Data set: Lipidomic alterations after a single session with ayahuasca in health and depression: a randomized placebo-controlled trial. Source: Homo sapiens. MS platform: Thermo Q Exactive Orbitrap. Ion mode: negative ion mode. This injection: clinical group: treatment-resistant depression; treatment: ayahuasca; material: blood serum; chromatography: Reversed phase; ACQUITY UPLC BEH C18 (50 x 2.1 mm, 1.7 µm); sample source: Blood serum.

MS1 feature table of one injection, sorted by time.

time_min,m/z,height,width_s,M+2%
0.77,425.053,3.0e5,6,-
0.77,886.579,2.9e5,3,-
0.77,231.087,2.8e5,4,-
0.77,245.049,2.8e5,4,-
0.77,326.759,2.7e5,4,-
0.77,319.139,2.6e5,4,-
0.77,202.997,2.5e5,5,-
0.77,132.954,2.5e5,4,-
0.77,201.077,2.5e5,5,-
0.77,999.664,2.4e5,2,-
0.77,630.400,2.2e5,3,-
0.77,328.756,2.2e5,4,-
0.77,427.050,2.1e5,4,-
0.77,555.869,2.1e5,4,-
0.77,191.056,2.1e5,5,-
0.77,203.056,2.1e5,5,-
0.77,133.014,2.0e5,4,-
0.77,217.072,1.9e5,4,-
0.77,417.082,1.9e5,3,-
0.77,294.815,1.8e5,4,-
0.77,177.040,1.8e5,4,-
0.77,281.974,1.8e5,7,-
0.77,154.881,1.7e5,4,-
0.77,272.795,1.7e5,4,-
0.77,175.025,1.7e5,4,-
0.77,175.061,1.7e5,4,-
0.77,612.913,1.7e5,3,-
0.77,251.980,1.7e5,6,-
0.77,384.718,1.7e5,3,-
0.77,159.030,1.7e5,4,-
0.77,144.870,1.7e5,3,-
0.77,292.818,1.6e5,4,-
0.77,562.997,1.6e5,3,-
0.77,219.087,1.5e5,4,-
0.77,245.066,1.5e5,3,-
0.77,203.092,1.5e5,7,-
0.77,217.108,1.5e5,10,-
0.77,168.914,1.5e5,3,-
0.77,273.135,1.4e5,6,-
0.77,183.005,1.3e5,8,-
0.77,229.108,1.3e5,8,-
0.77,289.129,1.3e5,3,-
0.77,386.715,1.3e5,4,-
0.77,219.051,1.2e5,3,-
0.77,352.773,1.2e5,4,-
0.77,259.082,1.2e5,4,-
0.77,345.155,1.2e5,9,-
0.77,255.124,1.2e5,7,-
0.77,143.035,1.1e5,6,-
0.77,225.063,1.1e5,5,-
0.77,215.056,1.0e5,4,-
0.77,504.629,1.0e5,3,-
0.77,357.007,1.0e5,4,-
0.77,213.077,9.9e4,6,-
0.77,412.729,9.7e4,3,-
0.77,562.588,9.5e4,4,-
0.77,243.087,9.4e4,3,-
0.77,229.144,9.3e4,7,-
0.77,333.155,9.1e4,12,-
0.77,285.207,8.9e4,6,-
0.77,247.119,8.5e4,4,-
0.77,443.243,7.9e4,5,-
0.78,201.113,4.3e5,4,-
0.78,367.158,3.9e5,4,-
0.78,171.066,3.3e5,4,-
0.78,773.495,3.3e5,3,-
0.78,165.005,2.8e5,7,-
0.78,215.092,2.8e5,5,-
0.78,175.097,2.5e5,4,-
0.78,178.963,2.2e5,9,-
0.78,444.674,1.9e5,4,-
0.78,198.976,1.8e5,6,-
0.78,176.901,1.7e5,5,-
0.78,327.181,1.7e5,8,-
0.78,215.129,1.6e5,9,-
0.78,181.051,1.5e5,4,-
0.78,567.891,1.5e5,4,-
0.78,285.134,1.4e5,8,-
0.78,502.632,1.2e5,4,-
0.78,127.076,1.1e5,10,-
0.78,680.976,1.1e5,5,-
0.78,269.139,1.0e5,9,-
0.78,257.176,7.6e4,8,-
0.79,737.518,3.9e5,5,-
0.79,290.906,3.8e5,2,-
0.79,141.011,3.5e5,11,-
0.79,270.898,3.4e5,3,-
0.79,336.893,3.2e5,4,-
0.79,182.032,3.1e5,5,-
0.79,850.602,2.7e5,5,-
0.79,369.174,1.9e5,4,-
0.79,963.685,1.7e5,4,-
0.79,624.935,1.6e5,5,-
0.79,230.916,1.4e5,9,-
0.79,350.850,1.4e5,3,-
0.79,800.515,1.2e5,5,-
0.79,398.266,1.1e5,4,-
0.79,785.171,1.0e5,4,-
0.81,624.434,4.9e5,6,-
0.81,511.349,3.4e5,5,-
0.81,373.897,2.8e5,2,-
0.81,330.956,2.8e5,3,-
0.81,469.885,2.5e5,3,-
0.81,424.856,2.3e5,2,-
0.81,508.812,2.1e5,2,-
0.81,251.999,2.1e5,5,-
0.81,430.835,2.0e5,2,-
0.81,687.429,1.5e5,4,-
0.81,290.883,1.5e5,4,-
0.81,372.865,1.3e5,7,-
0.81,224.980,1.2e5,4,-
0.81,362.982,8.3e4,9,-
0.82,135.045,4.7e5,5,-
0.82,200.945,3.2e5,12,-
0.82,140.913,1.5e5,14,-
0.82,167.071,1.1e5,4,-
0.82,449.097,9.2e4,11,-
0.83,117.056,2.8e5,5,-
0.83,149.061,2.5e5,5,-
0.83,137.036,1.6e5,4,-
0.83,255.103,1.5e5,4,-
0.83,131.071,1.3e5,12,-
0.83,188.072,7.9e4,3,-
0.84,183.103,3.4e5,7,-
0.84,185.118,3.1e5,8,-
0.84,173.118,1.6e5,7,-
0.84,163.076,1.0e5,8,-
0.84,172.106,8.5e4,11,-
0.84,463.012,8.4e4,21,-
0.86,282.948,1.5e5,23,-
0.86,146.960,1.4e5,6,-
0.86,223.134,8.2e4,9,-
0.86,182.988,7.7e4,4,-
0.87,146.046,3.7e5,6,-
0.87,311.140,2.7e5,4,-
0.87,242.176,2.5e5,7,-
0.87,307.155,2.4e5,5,-
0.87,103.040,2.2e5,7,-
0.87,139.076,2.2e5,6,-
0.87,141.061,2.2e5,9,-
0.87,391.174,1.6e5,4,-
0.87,145.087,1.5e5,10,-
0.87,209.155,1.4e5,4,-
0.87,394.148,1.4e5,4,-
0.87,319.034,1.0e5,40,-
0.87,388.029,8.5e4,10,-
0.87,128.005,8.4e4,13,-
0.87,225.150,8.0e4,9,-
0.88,351.134,3.9e5,4,-
0.88,329.152,3.7e5,5,-
0.88,467.141,2.2e5,4,-
0.88,361.163,2.1e5,4,-
0.88,353.131,1.4e5,4,-
0.88,187.134,1.3e5,6,-
0.88,539.184,1.3e5,5,-
0.88,253.144,1.2e5,14,-
0.88,235.134,1.0e5,4,-
0.88,449.149,8.3e4,3,-
0.88,263.165,7.9e4,4,-
0.89,356.171,4.9e5,4,-
0.89,209.969,4.4e5,8,-
0.89,201.038,3.7e5,4,-
0.89,146.983,3.6e5,5,-
0.89,144.028,2.1e5,7,-
0.89,405.189,2.0e5,4,-
0.89,146.972,1.3e5,7,-
0.89,331.150,1.2e5,5,-
0.89,440.949,1.1e5,24,-
0.89,263.013,1.0e5,8,-
0.89,148.991,9.7e4,9,-
0.89,401.218,8.0e4,11,-
0.90,141.011,5.0e5,9,-
0.90,195.139,4.2e5,4,-
0.90,262.990,3.3e5,10,-
0.90,275.026,2.4e5,52,-
0.90,148.980,1.5e5,5,-
0.90,254.906,1.4e5,20,-
0.90,340.967,1.3e5,7,-
0.90,230.028,1.1e5,6,-
0.90,329.233,1.0e5,8,-
0.90,113.061,8.7e4,13,-
0.92,151.026,2.8e5,4,-
0.92,352.949,1.6e5,17,-
0.92,253.030,1.1e5,8,-
0.92,247.014,1.1e5,7,-
0.92,214.833,8.8e4,12,-
0.93,473.239,2.9e5,4,-
0.93,291.008,1.7e5,33,-
0.93,376.891,1.4e5,28,-
0.93,332.884,1.3e5,8,-
0.93,114.936,1.1e5,51,-
0.93,334.993,1.1e5,9,-
0.93,116.080,9.7e4,9,-
0.93,305.036,8.5e4,5,-
0.93,352.929,8.3e4,7,-
0.93,191.108,8.1e4,7,-
0.94,358.945,2.6e5,23,-
0.94,224.023,2.1e5,17,-
0.94,418.967,1.8e5,25,-
0.94,233.978,1.4e5,152,-
0.94,293.945,9.2e4,9,-
0.94,212.835,9.2e4,12,-
0.94,298.990,7.4e4,3,-
0.95,101.024,4.6e5,4,-
0.95,131.035,2.5e5,5,-
0.95,279.039,2.4e5,4,-
0.95,243.062,2.4e5,4,-
0.95,140.972,2.3e5,27,-
0.95,306.026,1.8e5,24,-
0.95,478.934,1.7e5,29,-
0.95,149.045,1.6e5,5,-
0.95,306.058,1.5e5,4,-
0.95,321.080,1.3e5,4,-
0.95,300.912,9.7e4,63,-
0.95,281.036,8.4e4,3,-
0.96,223.082,3.2e5,4,-
0.96,239.096,2.6e5,4,-
0.96,307.114,2.4e5,5,-
0.96,141.062,2.1e5,7,-
0.96,199.038,1.6e5,4,-
0.96,263.018,1.5e5,5,-
0.96,155.108,1.4e5,15,-
0.96,293.049,1.3e5,4,-
0.96,241.181,8.8e4,139,-
0.98,277.181,3.3e5,4,-
0.98,208.985,1.3e5,4,-
0.98,168.030,1.2e5,21,-
0.98,267.073,8.1e4,4,-
0.99,141.092,4.1e5,5,-
0.99,666.059,2.9e5,5,-
0.99,135.031,2.8e5,4,-
0.99,181.072,1.6e5,6,-
0.99,169.123,1.4e5,8,-
0.99,221.067,1.3e5,13,-
0.99,156.951,1.1e5,28,-
0.99,195.087,8.8e4,5,-
1.00,141.026,1.3e5,14,-
1.00,183.033,1.3e5,25,-
1.00,680.976,7.7e4,4,-
1.01,278.000,3.7e5,63,-
1.01,894.628,3.5e5,6,-
1.01,307.993,2.3e5,10,-
1.01,605.339,1.9e5,6,-
1.01,561.312,1.8e5,4,-
1.01,469.029,1.4e5,18,-
1.01,1052.726,1.3e5,6,-
1.01,1045.691,1.3e5,4,-
1.01,500.916,1.1e5,21,-
1.01,107.191,9.3e4,4,-
1.01,378.058,9.3e4,18,-
1.01,649.365,9.2e4,4,-
1.01,257.052,9.0e4,17,-
1.01,371.170,8.8e4,12,-
1.01,127.076,8.1e4,15,-
1.03,966.657,4.3e5,5,-
1.03,781.544,3.5e5,5,-
1.03,761.458,3.2e5,4,-
1.03,819.521,3.1e5,5,-
1.03,932.606,3.0e5,5,-
1.03,517.286,2.2e5,4,-
1.03,903.660,2.1e5,4,-
1.03,739.497,2.1e5,4,-
1.03,949.670,2.1e5,5,-
1.03,217.048,2.0e5,7,-
1.03,511.851,1.8e5,5,-
1.03,473.260,1.6e5,4,-
1.03,107.080,1.6e5,4,-
1.03,452.072,1.6e5,7,-
1.03,316.924,1.5e5,45,-
1.03,425.053,1.5e5,7,-
1.03,1007.713,1.2e5,4,-
1.03,442.265,1.2e5,10,-
1.03,429.235,1.1e5,4,-
1.03,107.078,1.1e5,4,-
1.03,400.998,9.3e4,7,-
1.03,319.095,8.9e4,3,-
1.03,127.897,8.7e4,10,-
1.03,259.119,8.5e4,7,-
1.03,345.015,8.5e4,22,-
1.04,280.974,4.1e5,6,-
1.04,283.119,2.0e5,6,-
1.04,374.221,2.0e5,4,-
1.04,438.177,1.9e5,4,-
1.04,1078.778,1.8e5,4,-
1.04,505.135,1.6e5,6,-
1.04,411.158,1.6e5,4,-
1.04,489.248,1.3e5,7,-
1.04,125.900,1.3e5,8,-
1.04,874.542,1.3e5,3,-
1.04,519.279,1.2e5,4,-
1.04,246.994,1.1e5,54,-
1.04,373.010,9.5e4,27,-
1.04,236.992,8.8e4,60,-
1.04,231.087,8.4e4,4,-
1.05,297.134,3.6e5,4,-
1.05,401.240,2.1e5,4,-
1.05,564.412,2.0e5,4,-
1.05,535.291,1.6e5,4,-
1.05,297.008,1.6e5,19,-
1.05,496.890,1.5e5,23,-
1.05,333.111,1.4e5,4,-
1.05,130.992,1.4e5,10,-
1.05,146.972,1.3e5,6,-
1.05,165.056,1.3e5,9,-
1.05,125.043,1.1e5,42,-
1.05,610.419,1.1e5,4,-
1.05,136.936,1.0e5,36,-
1.05,352.929,9.6e4,18,-
1.05,194.906,9.4e4,9,-
1.05,176.984,8.6e4,40,-
1.05,334.938,8.0e4,26,-
1.06,474.854,2.2e5,64,-
1.06,546.259,1.6e5,9,-
1.06,477.213,1.4e5,4,-
1.06,357.155,1.3e5,4,-
1.06,190.895,1.2e5,65,-
1.06,218.963,1.0e5,75,-
1.06,763.457,7.9e4,4,-
1.06,147.013,7.8e4,13,-
1.08,183.139,8.4e4,8,-
1.08,262.070,8.4e4,7,-
1.09,112.052,1.7e5,4,-
1.09,181.009,1.6e5,34,-
1.09,237.950,1.1e5,21,-
1.09,396.146,9.9e4,6,-
1.09,327.000,9.3e4,37,-
1.10,245.997,1.5e5,33,-
1.10,556.856,1.4e5,30,-
1.10,146.972,1.3e5,12,-
1.10,474.908,9.4e4,17,-
1.10,285.086,8.7e4,7,-
1.10,270.926,7.4e4,48,-
1.11,289.054,2.2e5,4,-
1.11,165.041,1.3e5,12,-
1.11,158.061,9.9e4,4,-
1.11,259.119,7.9e4,17,-
1.12,142.910,7.5e4,14,-
1.14,146.960,1.4e5,18,-
1.14,175.097,9.5e4,11,-
1.14,139.023,7.7e4,55,-
1.15,212.090,4.6e5,8,-
1.15,198.075,2.9e5,8,-
1.15,128.072,8.6e4,5,-
1.15,287.044,8.3e4,39,-
1.16,170.043,2.1e5,8,-
1.16,131.091,1.5e5,8,-
1.16,773.054,1.1e5,4,-
1.16,275.971,7.7e4,13,-
1.17,141.011,3.8e5,19,-
1.17,144.028,1.7e5,15,-
1.17,246.075,1.7e5,9,-
1.17,716.512,1.4e5,5,-
1.19,196.059,2.4e5,5,-
1.19,659.971,2.3e5,5,-
1.19,534.820,1.3e5,35,-
1.19,197.155,1.2e5,10,-
1.19,1147.842,1.2e5,5,-
1.19,654.808,1.1e5,26,-
1.20,603.428,2.1e5,5,-
1.20,385.970,1.2e5,10,-
1.20,546.887,1.2e5,4,-
1.21,219.106,4.1e5,5,-
1.21,1034.760,2.0e5,5,-
1.21,410.162,1.2e5,12,-
1.21,127.051,8.6e4,9,-
1.21,172.965,8.6e4,10,-
1.21,475.853,8.0e4,13,-
1.22,921.676,2.3e5,5,-
1.22,227.065,2.2e5,10,-
1.22,407.187,8.9e4,8,-
1.24,230.039,3.9e5,11,-
1.24,808.592,2.8e5,5,-
1.24,156.028,9.1e4,10,-
1.24,227.129,8.5e4,16,-
1.25,203.020,1.6e5,10,-
1.25,189.013,1.0e5,15,-
1.26,125.900,9.7e4,13,-
1.27,695.507,2.1e5,5,-
1.27,582.423,8.3e4,4,-
1.29,140.973,1.8e5,13,-
1.31,223.170,7.7e4,5,-
1.32,736.137,1.4e5,4,-
1.32,203.028,1.1e5,13,-
1.32,172.965,9.0e4,11,-
1.32,337.205,7.6e4,5,-
1.33,144.028,2.0e5,7,-
1.33,118.051,9.2e4,13,-
1.35,223.028,8.5e4,10,-
1.37,238.994,1.8e5,19,-
1.37,420.275,1.4e5,4,-
1.37,162.940,1.3e5,13,-
1.37,248.080,1.2e5,13,-
1.37,424.178,8.5e4,8,-
1.38,320.997,2.5e5,18,-
1.38,270.935,1.9e5,19,-
1.38,408.879,1.1e5,14,-
1.38,141.026,1.0e5,49,-
1.40,330.902,2.0e5,18,-
1.40,412.905,1.9e5,20,-
1.40,146.972,1.4e5,13,-
